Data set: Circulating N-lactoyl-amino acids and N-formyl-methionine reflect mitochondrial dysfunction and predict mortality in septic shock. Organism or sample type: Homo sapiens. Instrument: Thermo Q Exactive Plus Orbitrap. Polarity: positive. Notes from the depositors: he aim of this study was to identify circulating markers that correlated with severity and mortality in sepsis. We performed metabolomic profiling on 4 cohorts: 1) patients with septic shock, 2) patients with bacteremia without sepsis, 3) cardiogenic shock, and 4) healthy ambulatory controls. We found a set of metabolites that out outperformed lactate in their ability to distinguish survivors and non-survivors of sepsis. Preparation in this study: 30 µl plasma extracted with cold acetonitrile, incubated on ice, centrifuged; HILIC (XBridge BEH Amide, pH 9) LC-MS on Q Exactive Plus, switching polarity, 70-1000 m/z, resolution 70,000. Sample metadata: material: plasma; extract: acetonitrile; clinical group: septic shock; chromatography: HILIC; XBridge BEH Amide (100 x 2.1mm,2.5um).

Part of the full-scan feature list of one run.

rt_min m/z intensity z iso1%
7.10 288.088 5.2e4 - -
7.10 156.082 4.3e4 - -
7.12 176.103 1.1e5 - -
7.12 472.985 8.0e4 - -
7.12 344.058 6.5e4 - -
7.12 306.977 6.2e4 - -
7.14 263.013 8.1e5 1 7
7.14 278.987 3.5e5 - -
7.14 284.995 2.2e5 - -
7.14 255.047 2.0e5 - -
7.14 257.074 1.6e5 - -
7.14 215.016 1.4e5 - -
7.14 146.027 1.2e5 - -
7.14 495.193 1.1e5 - -
7.14 119.090 9.6e4 - -
7.14 430.162 8.7e4 - -
7.14 157.074 8.3e4 - -
7.14 351.103 7.4e4 - -
7.14 373.085 6.4e4 - -
7.14 134.027 6.2e4 - -
7.14 158.081 6.1e4 - -
7.14 111.075 5.7e4 - -
7.14 88.022 5.3e4 - -
7.14 227.064 5.0e4 - -
7.14 280.984 4.8e4 - -
7.14 277.029 4.3e4 - -
7.17 724.722 1.0e6 2 79
7.17 233.150 7.9e5 1 11
7.17 192.033 4.2e5 1 8
7.17 225.123 3.3e5 1 11
7.17 120.011 1.2e5 - -
7.17 132.102 8.5e4 - -
7.17 144.102 7.1e4 - -
7.17 122.027 6.4e4 - -
7.17 188.092 6.4e4 - -
7.17 320.035 5.1e4 - -
7.17 271.090 5.0e4 - -
7.19 204.134 5.5e5 1 10
7.19 84.044 4.3e5 - -
7.19 109.060 3.1e5 - -
7.19 193.010 2.8e5 - -
7.19 148.061 1.7e5 - -
7.19 133.061 1.4e5 - -
7.19 223.075 9.8e4 - -
7.19 166.086 6.8e4 - -
7.19 281.049 6.2e4 - -
7.19 735.713 4.4e4 2 62
7.19 151.984 4.3e4 - -
7.21 196.010 5.3e5 1 6
7.21 120.066 3.5e5 1 6
7.21 93.065 3.0e5 - -
7.21 90.055 1.5e5 - -
7.21 148.080 1.4e5 - -
7.21 182.081 1.4e5 - -
7.21 389.973 1.2e5 - -
7.21 302.135 1.2e5 - -
7.21 226.116 1.2e5 - -
7.21 106.050 7.7e4 - -
7.21 78.046 6.4e4 - -
7.21 177.999 6.3e4 - -
7.21 117.066 5.7e4 - -
7.21 727.723 5.6e4 - -
7.21 76.039 5.0e4 - -
7.23 157.080 4.8e5 - -
7.23 242.090 5.8e4 - -
7.25 128.954 6.8e5 - -
7.25 276.156 2.0e5 1 13
7.25 370.074 8.0e4 - -
7.29 184.073 5.4e5 1 5
7.29 196.118 6.3e4 - -
7.29 290.171 5.7e4 - -
7.31 232.141 6.3e4 - -
7.35 156.070 4.8e4 - -
7.38 304.162 5.6e5 1 11
7.40 359.124 1.6e5 - -
7.40 279.154 1.3e5 - -
7.40 288.167 1.2e5 - -
7.40 290.146 1.1e5 - -
7.40 168.946 8.8e4 - -
7.40 178.059 7.9e4 - -
7.40 386.124 4.9e4 - -
7.40 730.238 4.9e4 - -
7.40 274.158 4.1e4 - -
7.42 169.058 9.6e4 - -
7.42 234.918 5.3e4 - -
7.46 276.156 2.0e5 - -
7.46 262.140 6.4e4 - -
7.48 128.954 8.9e5 - -
7.48 457.022 7.7e4 - -
7.48 202.886 6.0e4 - -
7.48 315.095 4.5e4 - -
7.50 88.076 5.4e5 - -
7.50 226.904 5.9e4 - -
7.52 375.099 7.1e4 - -
7.52 172.108 6.7e4 - -
7.52 203.138 5.2e4 - -
7.52 315.148 5.2e4 - -
7.55 144.928 2.8e5 - -
7.55 188.116 1.4e5 - -
7.55 375.224 1.1e5 - -
7.55 71.060 4.1e4 - -
7.57 158.129 1.1e5 - -
7.59 164.930 6.9e5 - -
7.59 204.148 2.8e5 - -
7.59 186.912 1.6e5 - -
7.59 236.998 1.4e5 - -
7.59 284.889 1.0e5 - -
7.59 244.166 9.0e4 - -
7.59 142.939 7.2e4 - -
7.59 479.004 4.1e4 - -
7.61 104.071 3.3e5 - -
7.61 399.145 3.2e5 1 18
7.61 684.256 4.7e4 - -
7.61 78.956 4.1e4 - -
7.63 689.211 1.1e5 1 23
7.65 242.642 5.8e4 - -
7.74 218.150 3.2e5 1 11
7.78 180.904 2.0e5 - -
7.78 242.907 7.8e4 - -
7.78 382.866 6.0e4 - -
7.80 188.139 1.1e5 - -
7.87 340.884 5.9e4 - -
7.89 214.032 1.1e5 - -
7.89 300.892 9.7e4 - -
7.89 339.038 8.6e4 - -
7.89 239.001 8.4e4 - -
7.89 289.071 5.5e4 - -
7.89 306.659 5.1e4 - -
7.91 262.907 3.1e5 - -
7.91 220.925 2.2e5 - -
7.91 158.922 1.5e5 - -
7.91 278.881 9.8e4 - -
7.91 361.020 4.8e4 - -
7.91 124.938 4.8e4 - -
7.91 240.925 4.7e4 - -
7.91 263.056 4.5e4 - -
7.91 293.171 4.1e4 - -
7.97 144.113 8.4e4 - -
7.97 465.968 7.7e4 - -
7.97 190.131 6.4e4 - -
7.99 75.055 5.2e5 - -
7.99 70.065 3.6e5 - -
7.99 174.124 9.6e4 - -
7.99 130.159 7.4e4 - -
7.99 487.950 6.6e4 - -
8.01 175.109 5.4e5 - -
8.01 175.107 1.9e5 - -
8.01 175.041 1.4e5 - -
8.01 253.096 5.7e4 - -
8.01 415.034 4.4e4 - -
8.01 405.947 4.2e4 - -
8.04 112.087 1.8e5 - -
8.04 235.057 6.0e4 - -
8.04 146.081 5.0e4 - -
8.06 175.111 8.2e5 - -
8.06 158.092 6.4e5 - -
8.06 219.083 3.2e5 - -
8.06 145.108 1.6e5 - -
8.06 175.104 1.4e5 - -
8.06 175.198 1.4e5 - -
8.06 175.092 1.1e5 - -
8.06 85.076 1.1e5 - -
8.06 437.016 6.5e4 - -
8.06 179.090 5.9e4 - -
8.06 542.103 5.6e4 - -
8.06 217.053 4.8e4 - -
8.06 241.065 4.6e4 - -
8.06 132.077 4.3e4 - -
8.08 117.074 3.5e5 - -
8.08 175.132 1.9e5 - -
8.08 213.075 1.6e5 - -
8.08 177.061 1.4e5 - -
8.08 206.158 1.4e5 - -
8.08 295.078 1.3e5 - -
8.08 520.120 8.1e4 - -
8.08 129.113 6.4e4 - -
8.08 146.093 5.9e4 - -
8.08 371.212 5.7e4 - -
8.08 174.088 5.5e4 - -
8.08 333.033 4.2e4 - -
8.10 157.108 1.4e5 - -
8.10 73.076 9.8e4 - -
8.10 275.038 8.3e4 - -
8.10 73.063 6.8e4 - -
8.10 297.020 5.6e4 - -
8.10 123.594 5.4e4 - -
8.12 246.181 9.2e5 1 14
8.12 158.092 6.5e5 1 8
8.12 70.065 5.5e5 1 7
8.12 129.102 5.5e5 1 9
8.12 155.079 2.6e5 - -
8.12 349.230 1.7e5 - -
8.12 252.134 1.1e5 - -
8.12 98.060 8.3e4 - -
8.12 485.144 5.5e4 - -
8.14 131.090 7.7e5 1 8
8.14 191.139 6.2e5 1 8
8.14 99.092 3.7e5 - -
8.14 147.106 1.7e5 - -
8.14 147.118 1.7e5 - -
